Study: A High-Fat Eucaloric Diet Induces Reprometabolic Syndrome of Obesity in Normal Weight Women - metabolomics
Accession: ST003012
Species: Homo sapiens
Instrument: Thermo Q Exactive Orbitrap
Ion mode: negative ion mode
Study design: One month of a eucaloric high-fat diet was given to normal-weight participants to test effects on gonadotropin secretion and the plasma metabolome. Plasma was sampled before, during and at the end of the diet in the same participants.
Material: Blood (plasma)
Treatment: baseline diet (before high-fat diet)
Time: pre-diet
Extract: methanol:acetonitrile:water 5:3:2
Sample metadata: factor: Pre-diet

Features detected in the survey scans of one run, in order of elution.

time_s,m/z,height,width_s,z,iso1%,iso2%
95,225.024,6.5e4,6,-,-,-
95,783.027,6.3e4,5,-,-,-
95,732.972,6.2e4,4,-,-,-
95,211.008,3.9e4,9,-,-,-
95,442.992,3.6e4,5,-,-,-
95,157.011,3.5e4,7,-,-,-
95,126.985,3.1e4,2,-,-,-
95,443.960,3.0e4,5,-,-,-
95,636.995,2.7e4,4,-,-,-
95,182.012,2.6e4,10,-,-,-
95,808.945,1.8e4,4,-,-,-
95,784.985,8.3e4,5,-,-,-
95,770.970,7.7e4,6,-,-,-
95,786.944,4.7e4,5,-,-,-
95,494.950,3.9e4,5,-,-,-
95,712.926,3.5e4,3,-,-,-
95,127.016,3.3e4,5,-,-,-
95,866.988,3.3e4,5,-,-,-
95,171.047,3.3e4,5,-,-,-
95,126.962,3.2e4,6,-,-,-
95,814.974,2.8e4,3,-,-,-
95,408.978,2.7e4,8,-,-,-
95,881.003,2.2e4,2,-,-,-
95,195.038,1.7e4,5,-,-,-
96,799.000,5.7e4,4,-,-,-
96,664.984,4.0e4,4,-,-,-
96,838.958,3.6e4,5,-,-,-
96,658.954,2.3e4,4,-,-,-
96,590.967,2.2e4,3,-,-,-
96,209.999,2.1e4,8,-,-,-
96,582.981,6.9e4,4,-,-,-
96,390.982,6.4e4,5,-,-,-
96,756.955,4.6e4,6,-,-,-
96,800.959,4.0e4,5,-,-,-
96,112.980,4.0e4,4,-,-,-
96,742.939,3.0e4,9,-,-,-
96,607.966,3.0e4,7,-,-,-
96,638.951,2.7e4,3,-,-,-
96,295.089,2.6e4,5,-,-,-
96,569.968,2.1e4,4,-,-,-
96,718.956,8.4e4,4,-,-,-
96,635.998,4.5e4,5,-,-,-
96,562.936,3.8e4,6,-,-,-
96,868.947,2.7e4,2,-,-,-
96,726.941,2.7e4,4,-,-,-
97,450.944,2.1e4,2,-,-,-
97,660.936,4.8e4,5,-,-,-
97,576.952,3.2e4,5,-,-,-
97,630.923,2.5e4,7,-,-,-
97,788.902,2.2e4,2,-,-,-
97,646.920,1.9e4,2,-,-,-
97,360.954,4.1e5,6,1,9,-
97,442.957,3.2e5,5,-,-,-
97,524.960,3.1e5,5,1,12,8
97,141.011,2.0e5,2,-,-,-
97,486.962,1.8e5,5,1,14,16
97,554.949,1.8e5,5,1,17,17
97,510.944,1.8e5,5,1,13,14
97,568.965,1.5e5,5,-,-,-
97,418.975,1.5e5,4,-,-,-
97,540.934,1.4e5,5,1,12,-
97,592.947,1.4e5,5,1,16,-
97,636.953,1.3e5,5,1,17,-
97,622.937,1.2e5,5,-,-,-
97,500.978,1.0e5,5,-,-,-
97,608.922,8.5e4,5,-,-,-
97,704.941,8.2e4,4,-,-,-
97,360.990,7.7e4,5,-,-,-
97,578.932,7.5e4,5,-,-,-
97,690.925,6.9e4,5,-,-,-
97,472.986,4.7e4,6,-,-,-
97,772.928,4.1e4,4,-,-,-
97,548.921,4.1e4,5,-,-,-
97,644.939,3.9e4,4,-,-,-
97,584.939,3.9e4,4,-,-,-
97,676.910,3.3e4,3,-,-,-
97,496.964,2.9e4,5,-,-,-
97,240.992,2.8e4,3,-,-,-
97,420.973,2.7e4,4,-,-,-
97,570.964,2.7e4,3,-,-,-
97,666.943,2.6e4,3,-,-,-
97,466.939,2.3e4,3,-,-,-
97,239.997,2.3e4,4,-,-,-
97,616.908,2.2e4,3,-,-,-
98,472.946,2.1e5,4,1,11,15
98,126.996,1.1e5,3,-,-,-
98,496.928,9.3e4,4,-,-,-
98,414.962,7.2e4,3,-,-,-
98,278.987,7.1e4,6,-,-,-
98,263.980,6.3e4,14,-,-,-
98,428.977,5.9e4,6,-,-,-
98,720.915,3.6e4,5,-,-,-
98,480.934,3.5e4,6,-,-,-
98,652.926,3.4e4,4,-,-,-
98,564.916,3.3e4,6,-,-,-
98,564.895,3.2e4,3,-,-,-
98,326.975,3.2e4,13,-,-,-
98,706.899,2.9e4,3,-,-,-
98,368.941,2.8e4,3,-,-,-
98,734.930,2.6e4,3,-,-,-
98,314.969,2.5e4,1,-,-,-
98,238.994,3.0e5,6,-,-,-
98,428.941,1.6e5,6,-,-,-
98,502.936,4.4e4,4,-,-,-
98,127.008,3.5e4,6,-,-,-
98,542.932,3.1e4,3,-,-,-
98,412.946,2.7e4,5,-,-,-
98,76.003,2.6e4,56,-,-,-
99,224.978,3.5e5,5,1,7,9
99,346.938,2.8e5,4,-,-,-
99,390.943,2.4e5,4,-,-,-
99,404.959,2.3e5,4,-,-,-
99,458.931,1.5e5,3,-,-,-
99,336.971,1.5e5,4,-,-,-
99,346.974,1.2e5,5,-,-,-
99,316.948,1.2e5,4,-,-,-
99,526.918,1.1e5,3,-,-,-
99,264.971,1.0e5,4,-,-,-
99,414.925,9.7e4,3,-,-,-
99,332.959,9.7e4,4,-,-,-
99,512.902,8.1e4,3,-,-,-
99,638.911,6.4e4,3,-,-,-
99,556.908,5.9e4,3,-,-,-
99,430.935,5.9e4,3,-,-,-
99,594.906,5.8e4,3,-,-,-
99,400.946,5.7e4,4,-,-,-
99,196.983,5.6e4,5,-,-,-
99,482.913,5.0e4,3,-,-,-
99,624.895,4.9e4,3,-,-,-
99,444.952,4.7e4,4,-,-,-
99,570.924,4.6e4,3,-,-,-
99,406.957,4.4e4,4,-,-,-
99,310.938,4.2e4,3,-,-,-
99,392.941,4.2e4,3,-,-,-
99,482.892,3.9e4,2,-,-,-
99,398.931,3.7e4,2,-,-,-
99,466.918,3.7e4,3,-,-,-
99,580.890,3.6e4,2,-,-,-
99,610.880,3.3e4,3,-,-,-
99,496.908,2.9e4,2,-,-,-
99,498.924,2.7e4,2,-,-,-
99,482.949,2.6e4,2,-,-,-
99,578.911,2.6e4,4,-,-,-
99,300.953,2.2e4,2,-,-,-
99,158.006,1.9e4,4,-,-,-
99,376.928,2.5e5,3,-,-,-
99,322.956,2.3e5,3,1,10,17
99,100.998,1.8e5,2,-,-,-
99,444.915,1.2e5,3,-,-,-
99,362.949,7.5e4,3,-,-,-
99,542.892,6.3e4,3,-,-,-
99,488.920,6.0e4,3,-,-,-
99,420.933,5.8e4,3,-,-,-
99,498.887,5.5e4,3,-,-,-
99,528.877,5.3e4,3,-,-,-
99,416.920,5.3e4,3,-,-,-
99,400.910,4.2e4,3,-,-,-
99,550.879,3.4e4,2,-,-,-
99,460.927,2.9e4,3,-,-,-
99,620.825,2.8e4,2,-,-,-
99,452.902,2.7e4,2,-,-,-
99,484.907,2.6e4,2,-,-,-
99,330.943,2.5e4,2,-,-,-
99,384.936,2.1e4,2,-,-,-
99,514.898,2.1e4,2,-,-,-
100,210.962,2.9e5,3,-,-,-
100,308.940,2.2e5,3,-,-,-
100,362.912,2.0e5,3,-,-,-
100,332.922,1.5e5,3,-,-,-
100,220.965,1.2e5,4,-,-,-
100,348.933,9.8e4,3,-,-,-
100,318.943,9.5e4,3,-,-,-
100,460.889,9.0e4,2,-,-,-
100,406.917,8.8e4,3,-,-,-
100,430.899,7.7e4,3,-,-,-
100,474.905,6.8e4,3,-,-,-
100,288.953,5.5e4,3,-,-,-
100,514.860,5.3e4,2,-,-,-
100,338.930,5.0e4,3,-,-,-
100,254.968,4.9e4,3,-,-,-
100,386.931,4.5e4,3,-,-,-
100,384.915,4.3e4,2,-,-,-
100,536.863,4.2e4,2,-,-,-
100,316.927,3.9e4,4,-,-,-
100,468.876,3.8e4,3,-,-,-
100,378.924,3.7e4,3,-,-,-
100,446.910,3.4e4,2,-,-,-
100,566.854,3.2e4,2,-,-,-
100,129.975,2.9e4,3,-,-,-
100,470.891,2.7e4,2,-,-,-
100,522.848,2.6e4,2,-,-,-
100,626.853,2.6e4,2,-,-,-
100,558.867,2.4e4,2,-,-,-
100,354.925,2.0e4,2,-,-,-
100,264.935,3.5e5,3,-,-,-
100,294.924,2.3e5,3,-,-,-
100,213.085,1.3e5,14,-,-,-
100,250.955,1.1e5,3,-,-,-
100,392.902,8.5e4,3,-,-,-
100,240.952,7.4e4,3,-,-,-
100,402.904,7.1e4,3,-,-,-
100,446.873,6.9e4,2,-,-,-
100,416.884,6.1e4,3,-,-,-
100,324.914,6.1e4,2,-,-,-
100,432.894,5.1e4,2,-,-,-
100,364.908,4.7e4,3,-,-,-
100,484.850,4.6e4,2,-,-,-
100,332.901,4.5e4,4,-,-,-
100,454.861,4.1e4,2,-,-,-
100,552.837,3.8e4,2,-,-,-
100,500.824,3.7e4,2,-,-,-
100,500.845,3.4e4,2,-,-,-
100,400.889,3.3e4,3,-,-,-
100,372.915,3.3e4,2,-,-,-
100,296.923,3.1e4,2,-,-,-
100,498.866,3.0e4,2,-,-,-
100,568.811,2.8e4,2,-,-,-
100,530.835,2.6e4,2,-,-,-
100,448.869,2.5e4,2,-,-,-
100,394.899,2.3e4,2,-,-,-
100,196.946,2.8e5,4,-,-,-
100,280.909,2.4e5,3,-,-,-
100,348.896,1.5e5,3,-,-,-
100,218.963,1.4e5,4,-,-,-
100,168.951,1.2e5,5,-,-,-
100,334.917,1.1e5,3,-,-,-
100,212.921,1.0e5,3,-,-,-
100,364.870,9.8e4,2,-,-,-
100,304.927,9.6e4,4,-,-,-
100,378.886,9.6e4,3,-,-,-
100,114.979,8.7e4,4,-,-,-
100,296.883,8.5e4,2,-,-,-
100,266.929,8.4e4,2,-,-,-
100,226.936,8.0e4,3,-,-,-
100,404.863,7.9e4,2,-,-,-
100,418.879,7.2e4,2,-,-,-
100,350.891,7.1e4,2,-,-,-
100,310.898,6.6e4,2,-,-,-
100,229.059,6.5e4,5,-,-,-
100,182.967,6.1e4,5,-,-,-
100,388.889,6.1e4,3,-,-,-
100,432.858,5.9e4,3,-,-,-
100,248.940,5.3e4,6,-,-,-
100,470.834,5.2e4,2,-,-,-
100,554.796,5.1e4,2,-,-,-
100,158.969,4.7e4,4,-,-,-
100,538.822,4.3e4,2,-,-,-
100,462.847,3.7e4,2,-,-,-
100,118.930,3.3e4,4,-,-,-
100,370.899,3.2e4,4,-,-,-
100,282.906,3.1e4,3,-,-,-
100,434.853,3.1e4,2,-,-,-
100,200.889,3.0e4,3,-,-,-
100,448.832,2.9e4,2,-,-,-
100,416.863,2.8e4,3,-,-,-
100,348.875,2.8e4,2,-,-,-
100,380.845,2.5e4,2,-,-,-
100,472.850,2.3e4,2,-,-,-
100,198.945,2.2e4,2,-,-,-
100,638.757,1.9e4,2,-,-,-
101,236.939,1.7e5,4,-,-,-
101,252.914,1.5e5,3,-,-,-
101,250.898,1.5e5,4,-,-,-
101,320.901,1.4e5,3,-,-,-
101,144.953,1.4e5,3,-,-,-
101,76.987,1.2e5,14,-,-,-
101,318.885,1.2e5,3,-,-,-
101,336.875,1.1e5,2,-,-,-
101,302.912,7.5e4,6,-,-,-
101,334.860,7.1e4,3,-,-,-
101,386.873,6.2e4,3,-,-,-
101,402.847,6.1e4,3,-,-,-
101,268.888,5.2e4,2,-,-,-
101,266.872,4.7e4,3,-,-,-
101,420.837,4.0e4,2,-,-,-
101,486.808,3.8e4,2,-,-,-
101,184.925,2.9e4,3,-,-,-
101,418.821,2.8e4,2,-,-,-
101,352.849,2.8e4,2,-,-,-
101,106.013,2.7e4,3,-,-,-
101,252.896,2.7e4,3,-,-,-
101,358.878,2.2e4,3,-,-,-
101,192.957,6.7e4,9,-,-,-
101,330.891,3.2e4,3,-,-,-
101,262.904,3.1e4,3,-,-,-
102,100.963,2.2e5,5,-,-,-
102,179.941,1.7e4,2,-,-,-
102,374.852,1.4e4,2,-,-,-
102,178.941,3.5e5,5,-,-,-
102,239.092,3.2e5,2,1,14,-
102,234.924,1.8e5,6,-,-,-
102,216.898,4.7e4,4,-,-,-
102,222.903,4.5e4,4,-,-,-
102,284.886,4.2e4,4,-,-,-
102,274.917,3.9e4,4,-,-,-
102,166.936,3.7e4,7,-,-,-
102,290.891,3.3e4,3,-,-,-
102,246.930,3.3e4,4,-,-,-
102,124.014,3.0e4,7,-,-,-
102,180.939,2.8e4,3,-,-,-
102,104.952,2.2e4,5,-,-,-
102,294.875,2.2e4,3,-,-,-
102,118.013,1.6e4,3,-,-,-
102,200.923,1.1e5,8,-,-,-
102,256.920,8.8e4,8,-,-,-
102,116.958,5.2e4,7,-,-,-
102,257.066,5.0e4,4,-,-,-
102,88.987,2.0e4,5,-,-,-
102,324.906,2.0e4,2,-,-,-
102,288.875,2.0e4,2,-,-,-
102,325.054,1.9e4,2,-,-,-
103,229.144,7.9e4,5,-,-,-
103,130.086,2.7e4,5,-,-,-
103,149.060,2.9e5,2,-,-,-
103,246.075,1.5e5,1,-,-,-
103,159.102,1.1e5,2,-,-,-
103,168.989,5.6e4,2,-,-,-
104,214.145,3.2e5,2,-,-,-
104,232.059,2.1e5,2,-,-,-
104,134.046,1.9e5,2,-,-,-
104,226.067,1.9e5,2,-,-,-
104,206.929,9.8e4,7,-,-,-
104,96.959,8.8e4,2,-,-,-
104,210.913,8.2e4,7,-,-,-
104,85.039,4.4e4,6,-,-,-
104,168.041,4.1e4,5,-,-,-
104,278.901,3.6e4,5,-,-,-
104,187.097,3.4e4,3,-,-,-
104,214.939,2.9e4,5,-,-,-
104,171.102,3.6e5,4,1,11,-
104,107.024,3.1e5,7,-,-,-
104,125.034,2.8e5,10,-,-,-
104,111.019,2.2e5,11,-,-,-
104,131.081,2.1e5,8,-,-,-
104,108.019,1.8e5,7,-,-,-
104,140.045,1.7e5,5,-,-,-
104,262.621,1.6e5,2,-,-,-
104,241.092,1.4e5,7,-,-,-
104,443.156,1.4e5,2,-,-,-
104,152.046,1.4e5,5,-,-,-
104,321.148,1.4e5,2,-,-,-
104,127.112,1.3e5,2,-,-,-
104,154.061,1.3e5,10,-,-,-
104,178.066,1.2e5,2,-,-,-
104,245.139,1.1e5,1,-,-,-
104,98.035,1.1e5,7,-,-,-
104,169.086,1.0e5,2,-,-,-
104,166.061,1.0e5,7,-,-,-
104,159.113,9.5e4,7,-,-,-
104,138.030,8.7e4,6,-,-,-
104,151.050,8.1e4,9,-,-,-
104,126.030,8.1e4,7,-,-,-
104,150.946,7.9e4,6,-,-,-
104,155.045,7.5e4,9,-,-,-
104,146.035,7.3e4,7,-,-,-
104,150.030,7.2e4,5,-,-,-
104,141.029,7.2e4,9,-,-,-
104,169.061,7.1e4,7,-,-,-
104,183.102,6.3e4,4,-,-,-
104,193.072,6.1e4,9,-,-,-
104,204.913,5.8e4,8,-,-,-
104,137.046,5.7e4,7,-,-,-
104,235.974,5.5e4,10,-,-,-
104,234.976,5.3e4,7,-,-,-
104,191.057,5.3e4,6,-,-,-
104,120.019,5.1e4,10,-,-,-
104,219.077,5.1e4,2,-,-,-
104,73.039,4.9e4,11,-,-,-
104,221.958,4.4e4,9,-,-,-
104,182.056,4.2e4,4,-,-,-
104,194.057,4.0e4,2,-,-,-
104,222.872,4.0e4,9,-,-,-
104,153.030,3.8e4,7,-,-,-
104,215.129,3.6e4,3,-,-,-
104,177.967,3.5e4,7,-,-,-
104,178.933,3.5e4,5,-,-,-
104,84.021,3.4e4,6,-,-,-
104,156.040,3.3e4,8,-,-,-
104,257.925,3.1e4,4,-,-,-
104,207.942,3.0e4,6,-,-,-
104,167.057,3.0e4,3,-,-,-
104,94.003,2.9e4,9,-,-,-
104,213.113,2.7e4,3,-,-,-
104,216.918,2.7e4,4,-,-,-
104,167.045,2.7e4,4,-,-,-
104,83.021,2.7e4,5,-,-,-
104,139.014,2.7e4,4,-,-,-
104,185.090,2.6e4,3,-,-,-
104,209.068,2.5e4,2,-,-,-
104,114.030,2.3e4,6,-,-,-
104,299.071,2.3e5,2,-,-,-
104,287.044,2.0e5,2,-,-,-
104,243.160,1.9e5,3,-,-,-
104,241.038,1.4e5,2,-,-,-
104,293.052,1.1e5,2,-,-,-
104,112.039,8.8e4,16,-,-,-
104,116.049,8.6e4,2,-,-,-
104,309.026,6.8e4,2,-,-,-
104,265.057,6.3e4,2,-,-,-
104,164.071,5.7e4,2,-,-,-
